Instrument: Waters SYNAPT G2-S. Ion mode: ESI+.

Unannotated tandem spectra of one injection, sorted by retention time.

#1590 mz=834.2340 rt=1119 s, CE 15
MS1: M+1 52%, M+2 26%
147.066 273
207.032 272
221.085 494
223.081 166
266.998 396
267.998 170
281.050 899
282.051 350
283.047 195
341.016 256
355.069 999
356.065 359
356.074 324
357.067 526

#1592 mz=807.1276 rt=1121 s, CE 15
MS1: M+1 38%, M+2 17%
109.101 11
149.022 20
149.060 15
193.045 19
194.051 12
237.079 16
341.069 12
385.089 13
452.279 10
537.483 21
659.450 12
771.372 11
791.288 20
807.128 999

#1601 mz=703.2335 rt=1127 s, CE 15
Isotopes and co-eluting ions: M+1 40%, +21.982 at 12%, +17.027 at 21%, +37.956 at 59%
109.101 138
121.029 190
149.023 999
193.049 810
237.075 229
238.081 74
257.116 120
341.065 307
385.091 316
493.186 66
533.104 67
577.129 488
578.134 187
703.232 844

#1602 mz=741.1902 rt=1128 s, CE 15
109.100 139
121.028 141
149.023 999
150.025 104
193.049 923
194.054 135
237.074 168
257.117 180
301.143 181
341.063 385
341.070 108
423.144 163
467.170 127
741.188 455

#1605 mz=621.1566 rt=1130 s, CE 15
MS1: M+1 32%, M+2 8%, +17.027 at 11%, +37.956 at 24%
121.029 153
149.024 999
150.026 80
193.049 687
237.076 142
325.069 48
341.062 93
385.088 155
385.098 50
386.092 67
533.104 45
577.130 360
578.133 124
621.157 833

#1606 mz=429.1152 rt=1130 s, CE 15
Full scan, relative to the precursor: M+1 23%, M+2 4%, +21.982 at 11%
121.029 221
147.066 41
149.023 999
150.027 80
193.050 796
194.054 118
237.075 334
311.294 73
313.071 66
341.064 358
342.067 104
385.089 396
386.094 90
429.115 464

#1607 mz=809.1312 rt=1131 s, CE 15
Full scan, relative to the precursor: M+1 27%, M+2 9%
149.024 154
193.049 241
193.053 101
237.074 321
237.082 77
341.068 51
537.494 57
538.492 71
551.497 56
604.792 70
621.152 60
791.302 59
807.135 74
809.130 999

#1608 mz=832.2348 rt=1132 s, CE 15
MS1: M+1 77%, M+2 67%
147.064 99
207.032 173
221.084 428
222.086 91
266.999 245
281.050 648
282.050 173
341.016 255
355.069 999
356.069 298
357.065 119
400.982 101
415.036 97
832.233 86

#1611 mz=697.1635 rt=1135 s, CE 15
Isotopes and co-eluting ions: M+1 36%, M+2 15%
109.100 67
149.020 88
149.025 91
193.044 90
193.051 161
237.073 141
237.082 75
311.292 306
325.990 70
429.111 78
441.316 110
561.375 78
621.156 87
697.155 999

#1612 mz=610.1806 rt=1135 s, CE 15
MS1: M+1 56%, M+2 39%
147.066 225
221.084 490
222.084 125
266.998 696
267.998 173
281.050 559
282.050 98
283.047 96
326.963 103
355.069 999
356.068 319
357.066 170
400.983 255
401.984 108

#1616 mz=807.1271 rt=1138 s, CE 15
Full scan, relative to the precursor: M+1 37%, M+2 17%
109.100 12
121.027 13
149.022 30
184.072 13
193.048 38
237.077 22
254.304 12
301.141 17
512.440 14
537.485 16
565.508 14
629.579 14
758.034 15
807.127 999

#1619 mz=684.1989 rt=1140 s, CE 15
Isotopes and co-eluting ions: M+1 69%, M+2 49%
147.066 217
207.032 313
221.084 373
266.998 237
281.050 220
324.985 131
341.017 999
342.017 276
343.013 146
355.067 325
356.069 93
400.981 96
429.086 408
430.088 146

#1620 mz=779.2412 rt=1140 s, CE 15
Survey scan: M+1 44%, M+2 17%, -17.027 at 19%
149.022 31
163.036 34
177.116 24
193.050 38
207.067 72
237.077 20
356.068 20
385.095 33
476.349 21
511.197 21
523.471 20
657.772 18
697.169 28
779.241 999

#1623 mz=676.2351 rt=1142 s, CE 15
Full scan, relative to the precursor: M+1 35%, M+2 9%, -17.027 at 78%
109.102 123
121.028 140
149.023 917
193.049 750
194.052 93
301.142 381
341.065 362
385.090 529
386.094 102
493.185 109
533.099 103
641.199 141
659.210 999
660.212 405

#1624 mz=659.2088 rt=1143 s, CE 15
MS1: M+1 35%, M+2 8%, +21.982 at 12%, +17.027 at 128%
109.102 105
121.028 189
149.023 999
150.027 96
193.050 681
194.052 64
257.116 71
301.142 67
341.065 245
342.068 42
385.090 134
533.107 58
659.208 589

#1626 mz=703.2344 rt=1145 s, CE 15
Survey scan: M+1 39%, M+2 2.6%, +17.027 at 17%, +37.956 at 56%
109.100 46
121.029 186
149.023 999
193.049 705
194.051 58
237.076 220
341.063 110
342.065 42
385.086 94
385.094 102
577.116 89
577.131 368
578.129 96
703.236 641

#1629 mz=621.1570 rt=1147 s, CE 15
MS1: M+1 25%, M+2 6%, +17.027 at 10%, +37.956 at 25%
121.029 200
149.023 999
150.027 105
193.049 677
194.052 89
237.075 177
325.068 49
341.065 112
385.090 206
429.117 76
577.130 555
578.134 161
621.156 994

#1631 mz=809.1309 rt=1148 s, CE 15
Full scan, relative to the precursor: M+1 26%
149.022 194
149.062 78
193.051 367
207.060 41
207.068 51
237.077 241
385.091 104
510.810 52
537.491 68
551.501 62
774.354 62
807.124 102
807.145 60
809.129 999

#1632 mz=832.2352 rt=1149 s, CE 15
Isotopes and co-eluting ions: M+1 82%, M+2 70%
147.066 237
207.033 199
221.084 572
222.086 98
266.999 400
281.050 801
282.050 183
326.964 134
341.017 248
342.017 115
355.068 999
356.069 298
357.064 113
832.239 140

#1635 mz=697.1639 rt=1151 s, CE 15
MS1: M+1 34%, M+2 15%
149.021 72
149.027 117
190.049 62
193.049 62
237.073 81
237.080 160
311.290 174
312.293 90
314.312 83
561.387 66
577.133 120
665.181 75
697.156 485
697.167 999

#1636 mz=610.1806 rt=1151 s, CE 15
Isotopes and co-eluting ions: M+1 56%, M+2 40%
147.066 225
149.044 83
221.084 533
222.084 111
266.998 774
267.999 167
281.050 510
282.051 157
283.048 97
326.965 99
355.068 999
356.068 315
357.066 148
400.984 253

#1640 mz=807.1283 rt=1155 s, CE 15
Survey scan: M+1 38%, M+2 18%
121.026 8
149.026 20
149.062 13
184.073 9
193.051 25
237.073 12
319.179 9
341.066 9
385.091 11
474.254 9
537.484 14
552.700 8
606.184 8
807.127 999

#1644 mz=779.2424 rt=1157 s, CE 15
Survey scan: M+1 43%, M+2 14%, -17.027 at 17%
149.026 45
149.131 23
177.059 27
207.065 22
207.073 45
385.091 28
429.115 26
535.467 26
577.126 24
668.619 24
764.196 21
769.181 21
779.237 999
779.251 465

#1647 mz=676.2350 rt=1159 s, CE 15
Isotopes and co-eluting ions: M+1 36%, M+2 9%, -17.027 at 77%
109.101 100
121.029 147
149.024 995
150.027 100
193.049 794
194.053 98
257.116 130
301.142 328
341.064 366
385.090 484
533.108 145
641.200 93
659.209 999
660.213 343

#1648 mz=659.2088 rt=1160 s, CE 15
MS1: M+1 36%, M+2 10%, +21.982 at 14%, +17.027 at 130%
109.102 68
121.029 188
149.023 999
150.027 76
193.049 599
194.054 48
237.074 49
257.116 49
301.146 53
341.066 204
385.091 97
493.189 45
533.103 47
659.211 570

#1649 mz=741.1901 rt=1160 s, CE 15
109.101 169
121.029 187
149.023 999
193.048 646
194.052 158
237.075 101
257.117 135
301.140 194
341.061 99
341.069 158
342.061 90
467.167 166
741.180 198
741.197 124

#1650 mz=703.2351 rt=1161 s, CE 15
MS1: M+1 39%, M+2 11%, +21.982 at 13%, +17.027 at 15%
109.101 97
121.029 198
149.023 999
150.027 76
193.042 88
193.050 678
194.050 65
237.074 290
301.145 62
341.065 240
385.086 222
577.131 487
578.132 166
703.235 867

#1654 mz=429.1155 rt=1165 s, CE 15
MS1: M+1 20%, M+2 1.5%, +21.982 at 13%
121.029 200
149.023 999
150.027 90
193.049 765
194.053 87
237.076 308
238.077 50
313.071 51
341.015 64
341.064 388
342.066 83
385.090 390
386.093 90
429.117 486

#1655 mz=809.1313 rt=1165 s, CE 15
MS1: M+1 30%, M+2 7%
148.067 59
149.024 154
163.039 53
193.049 325
237.074 201
385.088 79
397.309 64
537.482 86
551.300 47
577.135 103
803.815 63
807.122 208
809.121 674
809.139 999

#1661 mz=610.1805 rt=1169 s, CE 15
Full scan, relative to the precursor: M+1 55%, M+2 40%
147.066 198
149.045 84
221.084 465
222.084 109
266.998 681
267.999 142
268.995 99
281.051 591
282.049 113
326.965 137
355.069 999
356.069 288
357.066 179
400.982 244

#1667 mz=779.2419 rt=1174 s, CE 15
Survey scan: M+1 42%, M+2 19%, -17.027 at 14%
109.103 20
149.022 45
156.087 19
163.041 37
193.046 60
193.055 25
207.064 19
216.034 33
385.089 38
455.805 19
509.456 21
551.502 24
577.132 20
779.240 999

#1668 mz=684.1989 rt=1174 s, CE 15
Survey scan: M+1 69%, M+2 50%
147.066 225
207.032 364
221.085 481
266.998 240
281.051 230
324.986 113
341.017 999
342.016 282
343.014 198
355.069 365
400.982 102
429.087 388
430.089 136
431.084 131

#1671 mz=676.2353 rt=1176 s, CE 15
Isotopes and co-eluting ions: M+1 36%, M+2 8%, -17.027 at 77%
109.102 128
121.029 189
149.023 985
193.049 830
257.117 143
301.143 345
341.064 307
385.090 497
386.094 115
533.107 200
641.206 91
659.209 999
660.212 371
661.218 87

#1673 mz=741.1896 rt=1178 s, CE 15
109.102 229
121.030 87
149.024 999
150.027 91
193.049 713
237.072 122
257.111 105
301.145 243
341.061 203
342.070 123
467.172 165
468.170 125
741.184 250
741.200 170

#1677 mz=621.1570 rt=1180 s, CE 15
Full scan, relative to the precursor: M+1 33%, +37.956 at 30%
121.029 182
149.024 999
150.026 88
193.049 647
194.054 97
237.075 156
341.063 144
385.091 222
577.131 484
578.138 138
579.135 45
621.158 943

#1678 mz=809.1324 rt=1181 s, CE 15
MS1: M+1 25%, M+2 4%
149.022 266
193.045 64
193.050 275
237.073 207
237.081 67
245.125 64
341.063 84
342.063 58
429.116 114
488.002 65
551.507 140
577.123 59
807.121 191
809.132 999

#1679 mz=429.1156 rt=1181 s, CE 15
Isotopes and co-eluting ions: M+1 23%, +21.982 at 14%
121.029 201
147.066 57
149.024 999
150.027 95
193.049 738
237.076 375
311.295 75
341.019 50
341.064 436
385.089 381
386.097 66
429.117 466

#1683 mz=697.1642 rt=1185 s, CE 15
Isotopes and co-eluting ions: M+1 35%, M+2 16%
149.020 135
193.043 39
217.843 46
300.291 36
311.294 129
312.298 94
324.962 47
429.127 50
468.171 63
469.181 40
561.373 67
577.128 52
636.069 40
697.160 999

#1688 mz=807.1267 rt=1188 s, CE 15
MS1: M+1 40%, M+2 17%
112.896 13
121.028 16
149.021 39
165.972 12
171.967 11
193.048 13
261.161 14
341.069 16
385.082 11
419.883 11
437.223 11
537.488 11
703.134 11
807.128 999

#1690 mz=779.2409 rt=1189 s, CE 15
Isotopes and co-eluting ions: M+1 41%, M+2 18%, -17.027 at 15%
149.023 39
163.038 58
193.049 77
207.061 71
215.031 21
278.173 26
295.111 22
341.060 33
385.094 21
442.170 25
536.207 25
615.106 25
646.029 24
779.240 999

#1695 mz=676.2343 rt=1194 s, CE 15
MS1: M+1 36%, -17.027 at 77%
109.102 125
121.029 126
149.023 999
193.050 790
257.117 113
301.143 339
341.064 352
385.090 503
386.092 114
493.184 113
533.103 159
641.198 144
659.208 865
660.211 330

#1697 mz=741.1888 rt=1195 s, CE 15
109.101 229
139.040 112
149.024 999
150.028 168
193.049 716
237.070 89
237.075 92
238.083 90
257.115 182
341.058 94
341.068 371
467.175 114
725.179 88
741.191 488

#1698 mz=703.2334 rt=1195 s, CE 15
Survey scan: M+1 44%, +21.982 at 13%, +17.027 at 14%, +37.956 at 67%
121.029 145
149.023 999
193.049 726
194.054 118
237.073 262
257.120 78
301.142 76
341.064 177
385.089 272
429.117 77
577.124 245
577.138 184
578.136 216
703.234 831

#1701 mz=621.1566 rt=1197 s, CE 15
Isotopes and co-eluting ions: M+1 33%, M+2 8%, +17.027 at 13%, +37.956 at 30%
121.029 214
149.023 999
150.027 96
193.049 771
219.065 59
237.074 125
325.069 57
341.063 102
385.090 231
429.117 88
577.129 402
578.129 55
578.139 110
621.157 844

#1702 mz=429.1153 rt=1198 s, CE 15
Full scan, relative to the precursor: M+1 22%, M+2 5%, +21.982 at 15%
121.028 155
149.023 999
150.026 118
193.050 838
194.050 51
237.075 318
297.036 41
313.070 48
341.062 396
342.066 75
385.090 412
386.094 121
429.116 430

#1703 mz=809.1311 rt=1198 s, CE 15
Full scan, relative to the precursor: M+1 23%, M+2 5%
109.103 63
149.024 240
149.060 80
193.050 398
237.075 278
297.204 66
341.063 87
387.234 58
719.977 126
791.287 53
801.914 66
807.127 125
807.262 54
809.127 999

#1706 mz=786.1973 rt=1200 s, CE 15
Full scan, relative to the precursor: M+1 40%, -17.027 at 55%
121.028 52
149.023 431
193.049 999
194.053 116
341.063 83
385.090 53
769.171 740
770.175 333
771.177 86

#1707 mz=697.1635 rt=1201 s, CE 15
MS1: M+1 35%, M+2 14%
193.051 74
207.063 47
234.081 50
281.100 82
311.289 58
311.300 143
312.302 64
457.940 45
551.493 49
561.380 68
561.403 49
633.796 47
648.668 47
697.161 999

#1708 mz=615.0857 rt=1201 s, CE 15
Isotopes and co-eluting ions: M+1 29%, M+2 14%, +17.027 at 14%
109.104 217
121.001 288
149.059 301
193.050 999
207.065 236
237.080 314
250.967 213
267.091 425
270.000 359
270.997 268
284.048 246
341.066 241
357.076 292
359.066 394

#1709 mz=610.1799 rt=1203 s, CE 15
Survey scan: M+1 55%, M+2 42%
147.066 310
149.045 111
221.084 598
222.084 92
266.998 753
267.996 147
281.049 519
282.053 98
326.964 126
355.068 999
356.069 319
357.063 107
400.982 239
401.982 105

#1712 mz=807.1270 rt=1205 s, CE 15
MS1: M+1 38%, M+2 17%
133.136 19
149.022 31
180.032 15
193.050 24
226.101 16
295.306 13
385.088 22
504.888 14
577.124 15
593.672 13
629.686 14
672.102 14
689.700 17
807.129 999

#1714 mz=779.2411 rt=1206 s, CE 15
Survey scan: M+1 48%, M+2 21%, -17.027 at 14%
139.917 56
149.021 34
149.060 48
207.062 35
207.066 96
301.143 38
422.241 33
458.492 35
561.369 34
621.150 42
681.186 32
719.444 38
723.594 42
779.241 999

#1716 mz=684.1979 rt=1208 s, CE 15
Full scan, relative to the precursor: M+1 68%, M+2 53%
147.066 238
207.032 280
221.084 460
266.999 217
281.049 179
324.986 150
341.017 999
342.016 247
343.018 106
355.067 312
356.069 123
400.983 136
429.086 425
430.088 181

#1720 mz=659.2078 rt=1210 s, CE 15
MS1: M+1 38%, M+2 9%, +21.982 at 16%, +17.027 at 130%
109.102 67
121.029 164
149.023 999
150.027 63
193.046 225
193.050 424
194.053 88
257.116 54
301.140 79
341.065 305
385.085 132
385.094 73
533.100 87
659.208 496

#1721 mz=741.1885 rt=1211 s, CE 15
109.100 165
121.030 81
149.023 999
150.025 110
193.042 95
193.050 530
195.056 70
237.077 184
301.142 218
341.065 156
342.069 67
424.140 63
449.148 58
741.193 415

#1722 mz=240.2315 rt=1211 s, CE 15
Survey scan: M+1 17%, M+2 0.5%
124.090 502
156.895 144
163.125 156
169.076 173
173.132 150
177.051 162
184.090 139
191.002 306
197.090 162
198.126 214
224.084 139
228.173 144
240.228 999
240.235 936

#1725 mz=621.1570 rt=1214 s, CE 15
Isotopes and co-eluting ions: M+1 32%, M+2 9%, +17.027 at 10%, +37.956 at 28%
121.029 190
149.023 999
193.049 736
194.052 67
237.076 157
325.072 74
341.062 84
385.092 193
429.111 53
577.123 142
577.135 316
578.133 83
621.154 763
621.165 259

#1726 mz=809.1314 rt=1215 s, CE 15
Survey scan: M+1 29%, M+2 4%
121.028 69
133.031 75
149.024 316
185.069 69
193.048 269
237.077 129
263.093 67
385.092 95
399.102 67
537.493 66
538.476 69
807.112 77
807.128 74
809.122 999

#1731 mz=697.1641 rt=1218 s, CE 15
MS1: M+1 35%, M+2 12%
237.073 274
311.287 140
311.295 117
312.299 83
429.117 212
447.889 81
493.348 88
561.376 94
577.126 180
577.148 81
606.246 83
621.164 208
638.712 107
697.160 999

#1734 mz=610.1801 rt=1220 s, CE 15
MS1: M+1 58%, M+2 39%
147.065 206
221.084 624
222.083 97
266.998 831
267.998 155
268.997 93
281.045 129
281.052 429
282.051 160
326.963 109
355.068 999
356.070 246
357.067 195
400.983 205

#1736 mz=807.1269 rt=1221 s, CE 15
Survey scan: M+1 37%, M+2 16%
149.023 34
226.854 16
228.114 18
237.075 20
301.141 25
320.900 16
530.933 17
537.488 16
579.996 16
651.775 16
759.148 16
766.143 16
766.411 16
807.127 999

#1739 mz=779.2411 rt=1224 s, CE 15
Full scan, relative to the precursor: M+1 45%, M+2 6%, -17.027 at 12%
207.062 98
237.076 114
375.260 78
482.799 58
521.445 92
535.465 71
642.353 73
659.205 74
672.980 69
681.192 74
687.164 58
775.542 67
775.962 89
779.236 999

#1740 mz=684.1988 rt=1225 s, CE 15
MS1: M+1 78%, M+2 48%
147.066 242
207.030 267
221.084 361
266.998 335
281.050 275
324.985 165
341.016 999
342.017 244
343.013 178
355.071 265
400.983 117
429.086 431
430.087 226
431.084 102

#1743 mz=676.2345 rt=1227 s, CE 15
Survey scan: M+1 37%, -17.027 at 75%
109.101 115
121.029 213
149.023 999
193.049 659
257.116 109
301.142 386
341.064 460
385.090 568
386.093 110
493.186 117
533.103 185
641.199 102
659.208 982
660.210 311

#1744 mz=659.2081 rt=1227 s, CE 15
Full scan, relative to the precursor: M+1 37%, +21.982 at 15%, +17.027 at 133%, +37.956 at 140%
109.101 103
121.029 130
149.024 999
150.026 80
193.048 624
194.051 50
237.073 56
257.118 45
301.142 80
341.063 237
342.069 66
385.089 113
533.100 134
659.211 647

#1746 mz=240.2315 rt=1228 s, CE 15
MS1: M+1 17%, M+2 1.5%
100.076 436
117.052 347
123.079 324
125.075 380
127.053 358
140.085 515
140.144 290
153.064 459
165.166 336
180.176 537
182.073 526
182.100 291
197.097 280
240.229 999

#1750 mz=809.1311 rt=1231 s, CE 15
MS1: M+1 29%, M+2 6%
105.034 164
109.099 175
149.023 555
193.048 706
237.073 185
237.077 348
284.133 128
313.060 143
341.055 163
359.261 120
523.466 228
537.485 164
591.964 117
809.131 999

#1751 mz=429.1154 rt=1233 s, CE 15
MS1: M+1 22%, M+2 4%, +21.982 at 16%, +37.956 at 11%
121.029 125
149.023 999
150.027 77
193.049 629
237.074 270
281.098 50
311.292 57
313.075 40
341.065 410
342.065 47
385.090 272
386.093 89
429.113 273

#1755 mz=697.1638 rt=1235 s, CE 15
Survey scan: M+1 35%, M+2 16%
149.025 214
155.157 54
193.048 80
195.058 72
296.291 62
311.283 87
311.293 237
348.771 65
522.620 59
561.357 55
577.125 160
682.386 62
691.122 55
697.167 999

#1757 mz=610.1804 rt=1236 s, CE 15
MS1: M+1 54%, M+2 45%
147.066 253
221.085 501
222.087 108
265.018 86
266.998 867
268.000 210
268.997 137
281.050 568
282.051 126
326.964 148
355.068 999
356.069 340
357.068 153
400.983 304

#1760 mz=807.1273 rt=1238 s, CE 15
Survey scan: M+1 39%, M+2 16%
149.025 22
193.052 26
244.989 17
266.041 17
324.338 29
478.783 19
537.486 18
590.264 24
624.654 20
711.534 18
729.992 26
737.980 20
793.706 27
807.128 999

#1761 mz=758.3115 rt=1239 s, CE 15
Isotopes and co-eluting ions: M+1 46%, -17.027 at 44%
147.066 187
149.024 485
193.050 420
221.084 366
257.117 140
281.051 999
282.050 298
301.142 300
341.018 439
341.063 169
415.037 143
467.166 159
741.286 470
742.289 232

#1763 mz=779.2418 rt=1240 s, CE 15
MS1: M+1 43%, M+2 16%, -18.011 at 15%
149.022 89
207.064 143
238.080 54
396.112 46
478.070 52
479.949 54
560.143 46
573.774 45
585.976 50
617.591 48
667.676 46
730.826 59
731.077 46
779.236 999

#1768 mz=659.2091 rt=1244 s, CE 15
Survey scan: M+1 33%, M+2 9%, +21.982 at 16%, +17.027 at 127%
109.101 51
121.029 175
149.024 999
150.025 94
193.049 648
194.055 49
257.115 70
301.145 79
341.061 187
341.073 70
342.067 45
385.091 135
533.109 121
659.208 657

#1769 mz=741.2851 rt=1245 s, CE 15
109.103 323
121.027 191
149.023 839
149.027 320
193.048 999
237.075 158
239.110 107
301.144 312
341.063 354
342.076 93
449.159 119
467.167 216
681.179 109
741.283 714

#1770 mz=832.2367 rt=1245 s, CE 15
147.065 192
193.050 185
207.031 145
221.084 421
266.998 260
281.050 638
283.048 93
341.014 90
341.021 176
355.069 999
356.069 231
357.067 164
415.036 155
814.204 136

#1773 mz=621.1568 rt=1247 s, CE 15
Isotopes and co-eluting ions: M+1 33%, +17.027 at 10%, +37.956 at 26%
121.028 118
149.024 877
150.030 46
175.040 46
193.050 671
194.052 56
237.075 136
341.065 174
385.092 141
386.092 44
577.132 481
578.130 123
578.143 68
621.157 999

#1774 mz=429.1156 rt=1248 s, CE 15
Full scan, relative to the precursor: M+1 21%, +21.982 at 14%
121.027 85
121.031 60
149.023 999
193.049 680
194.052 110
237.075 278
311.294 62
341.064 298
385.090 356
386.090 54
429.115 393

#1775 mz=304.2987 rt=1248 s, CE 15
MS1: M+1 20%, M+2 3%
121.030 50
122.084 54
163.130 57
190.128 48
212.236 999
212.244 131
213.150 51
213.240 185
242.110 51
250.967 119
262.178 131
272.164 48
290.172 69
304.301 637

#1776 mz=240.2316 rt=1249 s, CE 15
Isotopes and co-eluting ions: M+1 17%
136.050 136
137.128 168
138.057 136
146.088 188
149.111 239
153.004 194
156.085 123
178.122 123
180.135 201
210.088 129
214.966 175
229.154 239
240.229 999
240.235 330

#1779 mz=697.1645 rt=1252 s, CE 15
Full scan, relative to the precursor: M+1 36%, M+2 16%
123.937 106
149.026 88
193.047 271
312.307 113
313.295 82
339.327 82
385.098 86
427.113 119
440.313 84
561.380 245
577.129 97
659.121 93
665.184 135
697.158 999

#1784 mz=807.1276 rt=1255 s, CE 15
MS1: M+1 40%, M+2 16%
119.976 29
149.026 48
194.049 28
237.077 46
278.167 24
283.333 25
478.097 24
521.438 22
532.307 27
617.121 30
697.774 23
716.833 31
791.287 28
807.126 999

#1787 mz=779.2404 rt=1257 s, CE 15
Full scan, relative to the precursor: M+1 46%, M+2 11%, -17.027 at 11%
123.044 57
193.051 53
207.064 91
250.183 75
290.828 75
339.107 66
385.095 72
581.514 77
610.500 61
642.711 118
644.550 49
681.181 69
750.471 68
779.238 999

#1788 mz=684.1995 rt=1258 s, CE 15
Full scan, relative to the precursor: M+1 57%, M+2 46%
147.066 215
207.031 242
221.083 378
266.999 246
281.052 192
324.986 212
341.016 999
342.013 97
342.020 125
343.016 218
355.070 289
356.072 91
400.984 112
429.088 375

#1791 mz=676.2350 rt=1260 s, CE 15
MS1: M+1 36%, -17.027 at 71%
109.102 95
121.029 124
149.023 999
193.049 770
257.117 107
301.143 294
341.065 305
385.091 509
493.184 88
533.105 177
641.199 101
659.209 954
660.208 304
660.222 98

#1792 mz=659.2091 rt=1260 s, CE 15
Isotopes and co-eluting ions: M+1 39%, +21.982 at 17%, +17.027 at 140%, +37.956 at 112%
121.029 167
149.023 999
150.027 51
193.049 628
194.054 80
237.076 46
257.117 77
301.143 90
341.064 274
342.067 63
385.090 115
533.106 126
534.106 43
659.209 762

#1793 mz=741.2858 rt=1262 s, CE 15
109.102 320
149.024 928
193.049 999
237.075 204
238.074 71
257.117 230
301.134 108
301.144 82
341.066 196
423.139 86
423.151 91
467.163 296
468.989 73
741.290 530

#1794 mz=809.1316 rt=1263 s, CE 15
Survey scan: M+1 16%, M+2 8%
112.897 122
137.125 80
149.025 153
174.052 88
182.098 95
193.050 325
237.073 132
341.057 150
341.066 177
429.107 118
537.483 90
807.110 101
807.128 194
809.132 999

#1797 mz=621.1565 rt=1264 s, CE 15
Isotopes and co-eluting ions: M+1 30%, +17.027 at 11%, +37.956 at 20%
121.029 209
149.023 999
150.025 86
193.049 543
237.075 170
325.069 59
341.065 96
385.093 99
386.092 50
429.118 55
577.133 292
578.132 168
621.156 708

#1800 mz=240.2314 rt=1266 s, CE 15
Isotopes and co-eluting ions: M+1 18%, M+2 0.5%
109.100 101
133.075 69
136.970 83
143.075 69
146.076 69
152.146 83
153.065 72
163.820 108
170.976 116
179.966 101
194.131 69
194.977 173
230.129 495
240.228 999

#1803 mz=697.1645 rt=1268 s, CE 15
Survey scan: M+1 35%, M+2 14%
123.943 63
193.051 76
237.075 81
311.291 214
312.292 63
451.484 68
524.720 84
561.383 71
562.392 63
577.116 66
622.701 60
665.452 63
681.524 55
697.166 999
